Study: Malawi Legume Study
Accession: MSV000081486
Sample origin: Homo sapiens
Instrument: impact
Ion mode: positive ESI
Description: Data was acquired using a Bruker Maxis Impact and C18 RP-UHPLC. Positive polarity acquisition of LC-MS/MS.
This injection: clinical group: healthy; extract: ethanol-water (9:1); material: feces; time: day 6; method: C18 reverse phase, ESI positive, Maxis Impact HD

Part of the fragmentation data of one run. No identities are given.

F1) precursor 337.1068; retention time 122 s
strong (>30%): 337.103
medium (5-30%): 129.104 195.975 201.006 206.116 227.122 247.087 311.950 312.187 332.220

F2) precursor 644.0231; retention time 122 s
strong (>30%): 644.022
medium (5-30%): 205.092 238.035 309.018 365.345 417.717 438.253 517.332 562.014 602.038

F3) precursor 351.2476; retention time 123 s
strong (>30%): 206.118 351.248
medium (5-30%): 149.056 207.096 228.170 238.950 277.190 293.192 341.376 349.190

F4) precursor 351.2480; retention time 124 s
strong (>30%): 206.119
medium (5-30%): 173.129 207.122 208.122 260.043 264.035 303.188 318.049 349.188 351.250

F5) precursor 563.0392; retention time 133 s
strong (>30%): 293.015
medium (5-30%): 128.075 204.086 219.056 294.019 295.011 311.031 504.913 535.227 554.244

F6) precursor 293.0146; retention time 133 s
strong (>30%): 293.016
medium (5-30%): 93.055 114.066 146.081 189.006 199.945 215.135 221.133 248.026 258.934

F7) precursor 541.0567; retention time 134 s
strong (>30%): 156.012 271.031
medium (5-30%): 272.034 346.002
weak (<5%): 247.921 273.033 291.018 344.994 452.960 491.202

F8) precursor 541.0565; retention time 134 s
strong (>30%): 156.010 271.031
medium (5-30%): 215.010 272.034 344.995 413.823
weak (<5%): 98.997 158.007 245.007 250.011

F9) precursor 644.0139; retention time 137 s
strong (>30%): 644.009
medium (5-30%): 182.123 270.941 322.071 387.413 452.286 579.542 583.848 602.021 641.006

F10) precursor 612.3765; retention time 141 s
strong (>30%): 118.086
medium (5-30%): 145.051 247.102 338.096 464.190 495.296 518.243 571.272 579.047 612.374

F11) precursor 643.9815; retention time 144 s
strong (>30%): 342.848 377.035 378.063 453.970 467.498 469.741 491.143 495.291 544.656 549.916

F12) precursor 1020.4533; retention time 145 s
strong (>30%): 213.123 1020.452
medium (5-30%): 126.055 214.126 270.146 298.121 301.130 402.171 671.312 874.407

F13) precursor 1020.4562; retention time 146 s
strong (>30%): 213.125 671.331 874.395 1020.444
medium (5-30%): 270.142 273.127 371.195 402.174 672.312 875.397

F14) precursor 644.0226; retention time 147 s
strong (>30%): 91.057 126.056 311.051 467.835 506.599 532.986 546.323 582.041 602.032 640.998

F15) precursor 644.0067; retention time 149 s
strong (>30%): 644.010
medium (5-30%): 84.080 412.784 414.503 452.285 505.489 518.005 585.014 605.324 641.012

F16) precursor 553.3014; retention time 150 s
strong (>30%): 553.301
medium (5-30%): 166.084 246.077 248.125 394.972 433.044 525.771 526.983 551.285 551.725

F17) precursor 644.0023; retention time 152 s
strong (>30%): 122.151 143.080 204.979 358.906 458.244 510.977 512.725 517.878 537.961 640.994

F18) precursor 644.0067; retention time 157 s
strong (>30%): 118.057 211.114 213.123 414.168 425.210 455.001 462.007 490.107 602.029 641.009

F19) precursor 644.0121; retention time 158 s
strong (>30%): 644.008
medium (5-30%): 95.052 215.991 303.913 361.771 476.041 577.509 579.291 607.874 641.015

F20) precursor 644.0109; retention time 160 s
strong (>30%): 644.007
medium (5-30%): 239.111 342.134 350.922 457.048 466.985 479.444 546.259 607.112 641.003

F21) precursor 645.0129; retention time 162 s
strong (>30%): 185.167 211.029 223.021 259.042 311.111 376.860 545.649 584.527 589.752 624.349

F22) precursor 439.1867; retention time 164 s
strong (>30%): 439.192
medium (5-30%): 201.057 202.060 256.060 257.074 263.072 280.072 323.095 422.166 437.274

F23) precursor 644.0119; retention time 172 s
strong (>30%): 644.013
medium (5-30%): 186.078 428.946 432.386 443.517 461.882 487.682 549.020 602.029 641.010

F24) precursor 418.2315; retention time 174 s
strong (>30%): 294.157 418.235
medium (5-30%): 99.039 133.080 175.091 192.971 293.162 295.166 377.064 416.225

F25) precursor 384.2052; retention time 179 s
strong (>30%): 220.138 260.128 384.206
medium (5-30%): 149.062 201.112 221.135 237.163 261.126 303.156 382.154

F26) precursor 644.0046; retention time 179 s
strong (>30%): 644.010
medium (5-30%): 120.084 129.103 273.136 321.684 442.170 451.700 454.841 552.053 641.003

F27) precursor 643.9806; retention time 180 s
strong (>30%): 159.002 186.010 203.106 297.787 403.943 470.070 583.015 641.000 641.495 642.020

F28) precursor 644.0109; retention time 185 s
strong (>30%): 644.016
medium (5-30%): 226.939 317.897 321.161 406.979 475.072 492.889 561.121 602.018 641.006

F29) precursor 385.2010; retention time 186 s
strong (>30%): 260.127
medium (5-30%): 177.111 252.083 259.136 261.127 269.116 271.899 342.018 369.838 376.695

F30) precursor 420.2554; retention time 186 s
strong (>30%): 180.104 303.172
medium (5-30%): 124.075 138.086 154.194 181.112 299.073 301.151 304.177 418.680

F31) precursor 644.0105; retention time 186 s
strong (>30%): 644.010
medium (5-30%): 180.101 213.978 304.992 412.966 487.172 612.274 623.029 638.621 641.011

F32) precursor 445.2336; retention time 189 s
strong (>30%): 250.143 267.171 445.237
medium (5-30%): 137.039 137.061 251.150 268.195
weak (<5%): 208.909 317.144 443.527

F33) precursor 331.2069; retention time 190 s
strong (>30%): 331.209
medium (5-30%): 89.060 149.061 208.878 211.212 213.046 253.194 259.062 329.192 329.218

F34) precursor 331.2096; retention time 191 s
strong (>30%): 331.212
medium (5-30%): 116.072 149.061 183.030 215.091 257.008 263.078 269.006 271.211 329.199

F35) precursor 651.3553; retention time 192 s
strong (>30%): 597.331 651.359
medium (5-30%): 212.130 229.152 264.124 311.178 341.192 359.188 387.198 567.334

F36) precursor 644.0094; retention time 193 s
strong (>30%): 644.012
medium (5-30%): 195.060 275.057 332.157 357.033 359.025 435.987 541.086 624.171 642.380

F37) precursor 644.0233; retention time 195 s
strong (>30%): 86.097 207.070 219.138 271.159 466.675 537.999 566.239 637.876 641.004 641.329

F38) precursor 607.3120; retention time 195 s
strong (>30%): 343.165 344.167 607.318
medium (5-30%): 297.098 382.966 410.070 424.683 439.191 455.037 464.212

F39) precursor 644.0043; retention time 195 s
strong (>30%): 240.132 328.691 448.153 602.017 616.268 622.041 640.656 641.010
medium (5-30%): 260.073 465.002

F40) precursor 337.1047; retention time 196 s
strong (>30%): 337.103
medium (5-30%): 157.103 189.069 249.938 257.131 273.822 288.124 295.099 303.130
weak (<5%): 277.077

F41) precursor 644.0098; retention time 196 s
strong (>30%): 644.012
medium (5-30%): 189.051 261.160 263.076 282.953 448.967 500.170 546.620 635.314 642.140

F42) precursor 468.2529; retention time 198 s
strong (>30%): 344.174 468.247
medium (5-30%): 167.074 182.060 270.144 285.161 343.168 345.176 466.248 466.296

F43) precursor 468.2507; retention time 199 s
strong (>30%): 344.175 468.251
medium (5-30%): 211.127 212.119 270.136 285.159 286.160 343.166 345.178 466.282

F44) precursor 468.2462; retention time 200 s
strong (>30%): 211.125 285.161 343.171 344.173 345.182 468.246
medium (5-30%): 270.135 286.164 397.489 466.292

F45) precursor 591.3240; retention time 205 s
strong (>30%): 343.166
medium (5-30%): 211.119 344.161 398.410 466.224 467.244 468.244 495.695 588.290 589.312

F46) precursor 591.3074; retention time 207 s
strong (>30%): 343.165
medium (5-30%): 160.131 164.069 180.103 242.937 332.928 344.163 368.069 422.878 589.317

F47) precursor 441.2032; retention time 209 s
strong (>30%): 145.029 177.053 265.155 441.207
medium (5-30%): 134.084 178.055 263.147 312.264 313.770 412.000

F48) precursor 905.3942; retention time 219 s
strong (>30%): 905.394
medium (5-30%): 309.138 510.621 608.574 612.233
weak (<5%): 86.094 623.050 628.630 695.146 869.805

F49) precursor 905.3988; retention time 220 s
strong (>30%): 905.395
medium (5-30%): 475.186 581.951 597.231 622.047 770.050 834.627 869.006 903.352
weak (<5%): 607.205

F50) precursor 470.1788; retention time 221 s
strong (>30%): 347.106
medium (5-30%): 156.080 259.095 345.142 346.154 348.119 349.112 417.099 467.217 468.308

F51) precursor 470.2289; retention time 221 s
strong (>30%): 345.146 347.109 468.311
medium (5-30%): 103.888 135.081 197.022 344.178 348.098 394.766 470.227

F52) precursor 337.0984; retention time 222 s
strong (>30%): 324.143
medium (5-30%): 125.081 126.090 143.087 175.999 194.086 219.034 264.989 325.154 335.152

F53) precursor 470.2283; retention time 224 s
strong (>30%): 347.107
medium (5-30%): 156.078 164.069 258.151 317.154 345.144 347.034 348.111 415.065 468.213

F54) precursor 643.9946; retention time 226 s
strong (>30%): 227.097 317.071 327.224 330.157 338.132 370.194 400.124 408.053 474.426 640.996

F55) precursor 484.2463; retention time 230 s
strong (>30%): 331.165 359.155 482.231
medium (5-30%): 166.089 271.142 301.181 303.173 358.155 360.166 437.015

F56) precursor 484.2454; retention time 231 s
strong (>30%): 166.086 358.150 359.158
medium (5-30%): 196.101 210.138 271.149 284.115 360.161 482.220 484.245

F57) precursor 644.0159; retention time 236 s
strong (>30%): 644.011
medium (5-30%): 231.114 267.054 280.997 343.262 490.065 517.099 564.272 567.334 598.428

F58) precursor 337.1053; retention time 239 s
strong (>30%): 337.105
medium (5-30%): 162.005 284.080 297.866 301.132 311.197 312.988 329.176 331.205 335.187

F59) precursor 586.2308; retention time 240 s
strong (>30%): 343.167
medium (5-30%): 109.103 210.117 216.122 299.139 458.179 462.197 464.219 465.219 466.233

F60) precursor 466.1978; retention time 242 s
strong (>30%): 466.201
medium (5-30%): 227.122 247.114 253.196 254.195 271.108 274.068 286.132 369.828 397.306

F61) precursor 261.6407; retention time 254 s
strong (>30%): 232.124 241.129 250.131
medium (5-30%): 164.086 186.081 189.101 200.109 211.991 222.096 223.113

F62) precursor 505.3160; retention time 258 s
strong (>30%): 147.114 162.972 186.040 340.057 362.665 409.900 428.358 430.280 439.067 503.313

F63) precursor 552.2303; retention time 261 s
strong (>30%): 395.222 413.236 529.217
medium (5-30%): 199.145 251.099 431.243 493.189 511.211 512.226 530.224

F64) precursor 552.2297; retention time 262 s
strong (>30%): 413.234 493.195 511.198 529.215
medium (5-30%): 395.227 397.245 431.248 494.199 512.200 530.216

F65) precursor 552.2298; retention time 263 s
strong (>30%): 413.234 511.205 529.214
medium (5-30%): 395.229 414.245 431.246 493.188 494.201 512.213 530.212

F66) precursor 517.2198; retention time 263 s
strong (>30%): 142.938 517.222
medium (5-30%): 175.113 216.070 349.226 400.007 496.339 514.380 515.235 515.387

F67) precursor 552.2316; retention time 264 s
strong (>30%): 413.238 511.205 529.217 530.214
medium (5-30%): 395.223 414.239 431.246 493.194 494.197 531.226

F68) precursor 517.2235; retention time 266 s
strong (>30%): 142.936 517.222
medium (5-30%): 134.102 162.115 391.080 430.849 486.206 488.744 514.384 515.386

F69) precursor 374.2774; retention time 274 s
strong (>30%): 355.264
medium (5-30%): 159.117 199.148 213.163 239.180 245.155 337.253 356.267 374.278
weak (<5%): 254.203

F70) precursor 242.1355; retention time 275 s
strong (>30%): 215.121 224.124 233.130 242.135
medium (5-30%): 83.084 148.070 170.078 177.087 183.116 206.117

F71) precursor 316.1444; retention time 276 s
strong (>30%): 149.059 180.101 303.170
medium (5-30%): 150.063 237.146 240.056 246.163 258.070 264.166 304.171

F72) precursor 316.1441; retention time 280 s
strong (>30%): 180.102
medium (5-30%): 124.075 149.059 166.086 181.107 196.063 222.047 240.055 258.064 303.173

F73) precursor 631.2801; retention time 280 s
strong (>30%): 347.128 365.140 631.283
medium (5-30%): 180.102 222.045 240.050 329.120 452.180 508.205 629.279

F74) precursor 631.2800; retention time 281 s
strong (>30%): 347.128 365.137 631.280
medium (5-30%): 180.104 222.045 254.069 329.117 366.142 377.142 401.139

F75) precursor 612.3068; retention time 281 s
strong (>30%): 202.084 303.170 313.153 325.154
medium (5-30%): 180.101 314.157 365.138 468.256 490.232 593.331

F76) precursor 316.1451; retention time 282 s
strong (>30%): 180.102 303.168
medium (5-30%): 124.076 149.058 180.075 181.106 222.040 240.057 258.065 316.147

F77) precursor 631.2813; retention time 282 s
strong (>30%): 347.130 365.139 631.281
medium (5-30%): 180.100 303.173 329.121 359.127 366.142 400.127 508.212

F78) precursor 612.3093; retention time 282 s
strong (>30%): 180.103 202.085 313.153 325.153
medium (5-30%): 303.171 314.154 413.236 490.227 511.208 593.335

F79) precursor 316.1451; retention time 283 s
strong (>30%): 180.101
medium (5-30%): 124.075 149.061 166.088 178.051 181.103 222.040 240.056 258.063 303.166

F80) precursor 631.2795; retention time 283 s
strong (>30%): 347.131 365.139 631.282
medium (5-30%): 180.105 240.051 303.171 329.117 349.137 359.131 508.214

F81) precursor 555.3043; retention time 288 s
strong (>30%): 555.307
medium (5-30%): 86.096 130.085 144.096 290.792 331.197 333.207 507.004 553.292 553.336

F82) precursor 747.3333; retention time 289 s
strong (>30%): 299.140 461.193
medium (5-30%): 271.140 407.821 461.246 475.156 585.266 654.801 676.960 747.327

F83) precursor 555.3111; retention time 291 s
strong (>30%): 555.309
medium (5-30%): 85.031 105.068 120.022 123.116 203.176 233.195 333.209 334.211 553.297

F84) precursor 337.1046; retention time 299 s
strong (>30%): 337.101
medium (5-30%): 107.046 180.105 254.062 288.875 317.221 321.206 325.015
weak (<5%): 119.088 316.175

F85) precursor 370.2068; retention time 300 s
strong (>30%): 370.206
medium (5-30%): 98.013 189.161 247.932 304.051 337.878 344.995 349.012 353.065 368.193

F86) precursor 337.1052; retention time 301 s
strong (>30%): 337.103
medium (5-30%): 195.981 228.969 242.949 255.883 263.110 287.129 316.824 323.984 335.184

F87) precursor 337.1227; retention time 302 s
strong (>30%): 117.996 124.118 136.116 161.020 188.978 220.154 258.065 287.047 293.125 298.051

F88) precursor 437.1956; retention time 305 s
strong (>30%): 437.192
medium (5-30%): 99.987 169.054 272.215 276.172 303.122 343.360 382.257 435.209 435.304

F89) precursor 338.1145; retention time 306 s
strong (>30%): 140.918 147.084 168.079 177.094 215.023 308.854 314.959 317.034 324.092 331.216

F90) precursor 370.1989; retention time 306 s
strong (>30%): 97.101 131.016 132.015 133.101 146.027 307.982 312.851 339.763 345.065 352.335

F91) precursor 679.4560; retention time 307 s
strong (>30%): 679.462
medium (5-30%): 110.075 245.080 299.141 319.721 357.405 358.001 449.683 487.840 546.320

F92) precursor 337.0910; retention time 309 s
strong (>30%): 112.036 179.058 180.102 181.108 226.924 252.939 263.002 265.126 280.053 332.219

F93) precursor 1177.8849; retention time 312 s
strong (>30%): 357.280
medium (5-30%): 358.283 375.291 785.592 786.597
weak (<5%): 275.201 357.199 359.289 376.294 787.597

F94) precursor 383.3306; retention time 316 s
strong (>30%): 127.114 383.336
medium (5-30%): 109.098 172.986 191.181 202.162 203.180 216.180 217.197 290.810

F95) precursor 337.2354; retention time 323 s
strong (>30%): 337.235
medium (5-30%): 74.954 158.927 160.031 212.152 247.022 254.052 272.031 314.887 325.142

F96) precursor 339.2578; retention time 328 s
strong (>30%): 337.106
medium (5-30%): 144.958 156.947 169.101 184.958 229.101 239.138 277.126 308.110 332.209

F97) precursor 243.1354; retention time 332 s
strong (>30%): 243.137
medium (5-30%): 83.020 84.956 105.000 136.048 163.101 185.112 187.081 203.023 237.105

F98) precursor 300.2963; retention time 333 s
strong (>30%): 282.280
medium (5-30%): 252.267 283.283 284.290
weak (<5%): 79.052 85.103 88.044 264.268 276.177 283.237

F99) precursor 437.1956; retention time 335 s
strong (>30%): 299.258
medium (5-30%): 143.993 149.134 268.270 291.078 325.134 376.350 418.215 422.267 437.195

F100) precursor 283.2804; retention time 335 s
strong (>30%): 83.086 93.063 96.079 105.070 111.080 139.098 153.126 165.169 211.184 258.919
